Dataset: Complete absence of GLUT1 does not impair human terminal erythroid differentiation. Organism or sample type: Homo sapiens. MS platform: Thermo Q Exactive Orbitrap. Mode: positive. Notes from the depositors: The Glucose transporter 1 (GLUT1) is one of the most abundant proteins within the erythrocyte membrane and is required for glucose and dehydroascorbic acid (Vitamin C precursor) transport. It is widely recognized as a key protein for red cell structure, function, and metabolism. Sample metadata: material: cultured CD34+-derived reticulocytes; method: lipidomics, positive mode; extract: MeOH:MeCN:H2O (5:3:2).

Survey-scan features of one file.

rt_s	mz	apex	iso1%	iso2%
140	170.165	3.0e4	-	-
140	185.117	2.0e4	-	-
141	846.590	1.5e5	51	-
141	399.178	1.0e5	-	-
141	483.272	8.7e4	-	-
141	567.344	7.4e4	-	-
141	441.224	7.2e4	-	-
141	423.214	5.9e4	-	-
141	381.167	5.3e4	-	-
141	796.511	4.7e4	-	-
141	233.149	4.6e4	-	-
141	905.630	3.8e4	-	-
141	377.228	3.8e4	-	-
141	870.548	3.5e4	-	-
141	216.028	3.2e4	-	-
141	267.159	3.0e4	-	-
141	421.255	2.9e4	-	-
141	225.160	2.7e4	-	-
141	265.180	2.5e4	-	-
141	229.143	2.3e4	-	-
142	507.416	1.5e5	-	-
142	341.305	1.2e5	-	-
142	743.569	8.7e4	-	-
142	857.573	6.4e4	-	-
142	744.517	5.6e4	-	-
142	882.584	5.4e4	-	-
142	731.540	3.8e4	-	-
142	399.227	3.5e4	-	-
142	445.255	3.2e4	-	-
142	435.270	2.9e4	-	-
142	373.233	2.7e4	-	-
142	474.268	2.5e4	-	-
142	170.094	2.2e4	-	-
144	816.538	1.1e5	55	-
144	884.599	6.8e4	50	-
144	339.289	3.7e4	-	-
145	649.462	1.6e5	26	-
145	814.521	1.1e5	39	-
145	773.514	5.6e4	-	-
145	581.525	5.3e4	-	-
145	732.516	5.2e4	-	-
145	311.294	5.1e4	-	-
146	190.050	1.7e5	-	-
146	843.656	1.6e5	-	-
146	464.372	1.4e5	-	-
146	365.320	1.4e5	-	-
146	139.039	1.2e5	-	-
146	746.532	1.2e5	-	-
146	730.536	8.1e4	-	-
146	826.556	5.9e4	-	-
146	850.521	4.9e4	-	-
146	698.475	4.6e4	-	-
146	195.138	3.3e4	-	-
146	211.144	3.1e4	-	-
146	984.233	2.5e4	-	-
148	728.521	1.9e5	50	-
148	856.541	1.5e5	-	-
148	886.615	1.4e5	57	-
148	800.542	1.4e5	-	-
148	888.630	7.3e4	58	-
148	854.554	5.9e4	-	-
148	852.537	5.8e4	-	-
148	866.589	5.4e4	-	-
148	726.542	4.4e4	-	-
148	527.318	3.2e4	-	-
148	181.170	3.2e4	-	-
148	193.122	3.0e4	-	-
148	1177.209	3.0e4	-	-
148	268.104	3.0e4	-	-
148	200.096	2.8e4	-	-
149	966.628	1.8e5	56	-
149	399.346	1.3e5	-	-
149	770.495	1.0e5	55	-
149	868.604	6.9e4	-	-
149	828.574	6.5e4	49	-
149	824.541	4.9e4	-	-
149	171.101	3.9e4	-	-
149	980.277	3.8e4	-	-
149	183.078	3.7e4	-	-
149	237.185	3.3e4	-	-
149	309.227	3.3e4	-	-
149	170.154	3.2e4	-	-
150	762.559	9.4e4	-	-
150	870.619	5.8e4	-	-
150	778.501	4.2e4	-	-
150	1118.237	3.0e4	-	-
151	838.558	1.9e5	-	-
151	874.625	1.6e5	44	-
151	784.547	1.6e5	53	-
151	437.435	7.4e4	-	-
151	405.300	5.1e4	-	-
153	754.501	1.8e5	-	-
153	748.548	1.1e5	-	-
153	948.617	9.0e4	-	-
153	783.535	8.2e4	-	-
153	989.644	7.0e4	-	-
153	740.558	6.3e4	-	-
153	856.614	4.5e4	-	-
153	570.456	3.7e4	-	-
153	878.543	3.5e4	-	-
153	869.607	3.1e4	-	-
154	590.477	1.6e5	-	-
154	780.516	1.5e5	44	-
154	770.568	1.1e5	75	-
154	810.562	7.8e4	-	-
154	808.547	4.9e4	-	-
154	804.516	3.3e4	-	-
155	826.523	1.4e5	-	-
155	828.537	1.2e5	58	-
155	780.552	1.0e5	58	-
155	848.579	3.7e4	-	-
157	726.506	9.9e4	-	-
157	441.297	8.8e4	-	-
157	820.548	6.7e4	-	-
157	734.532	6.6e4	-	-
157	209.201	6.5e4	-	-
158	858.527	2.0e5	-	-
158	746.510	1.4e5	52	-
158	337.273	1.1e5	-	-
158	463.377	9.6e4	-	-
158	259.169	9.0e4	-	-
158	762.597	8.4e4	-	-
158	361.273	6.6e4	-	-
158	772.583	6.2e4	-	-
158	676.489	5.3e4	-	-
158	227.128	2.9e4	-	-
158	134.117	2.8e4	-	-
159	859.530	1.9e5	-	-
159	808.582	1.8e5	35	-
159	445.367	1.6e5	-	-
159	724.524	1.5e5	-	-
159	1004.717	1.2e5	-	-
159	850.594	1.1e5	53	-
159	812.577	6.2e4	-	-
159	623.572	4.4e4	-	-
159	431.275	3.2e4	-	-
159	147.157	3.2e4	-	-
160	782.531	1.7e5	-	-
160	249.253	1.6e5	-	-
160	827.661	1.5e5	-	-
160	760.513	1.3e5	-	-
160	339.289	1.3e5	25	-
160	962.706	1.3e5	-	-
160	717.553	1.3e5	-	-
160	885.547	8.5e4	-	-
160	363.289	6.6e4	-	-
160	256.184	6.2e4	-	-
160	387.289	5.9e4	-	-
160	683.556	3.6e4	-	-
160	150.128	3.4e4	-	-
160	182.190	3.0e4	-	-
160	167.107	2.9e4	-	-
162	491.384	1.6e5	-	-
162	575.503	1.6e5	-	-
162	702.504	5.5e4	-	-
162	853.613	3.9e4	-	-
162	445.290	2.9e4	-	-
163	773.526	6.5e4	-	-
163	830.621	5.8e4	-	-
163	788.615	5.1e4	-	-
164	759.611	2.0e5	-	-
164	389.304	5.8e4	-	-
164	261.180	4.4e4	-	-
166	858.524	1.2e5	-	-
166	403.244	4.0e4	-	-
166	225.159	2.9e4	-	-
167	884.647	1.5e5	52	-
167	707.454	1.4e5	-	-
167	651.533	1.1e5	-	-
167	692.522	9.5e4	-	-
167	769.607	8.7e4	-	-
167	460.288	4.7e4	-	-
167	245.186	4.6e4	-	-
167	473.286	4.5e4	-	-
167	433.254	4.5e4	-	-
167	570.456	4.0e4	-	-
167	421.254	3.7e4	-	-
167	469.328	3.6e4	-	-
167	463.301	2.9e4	-	-
167	268.104	2.9e4	-	-
168	771.623	1.5e5	41	-
168	483.415	1.4e5	-	-
168	425.362	1.3e5	-	-
168	665.618	8.1e4	-	-
168	711.587	7.3e4	-	-
168	445.233	5.2e4	-	-
168	265.143	3.7e4	-	-
168	435.270	3.5e4	-	-
168	517.312	3.4e4	-	-
169	653.549	1.4e5	-	-
169	916.664	7.6e4	-	-
169	461.361	5.2e4	-	-
169	137.096	3.4e4	-	-
171	776.581	1.7e5	-	-
171	168.102	5.6e4	-	-
171	153.091	4.2e4	-	-
172	155.154	1.7e5	-	-
172	753.613	8.8e4	-	-
172	1265.814	8.0e4	88	-
173	399.177	1.5e5	-	-
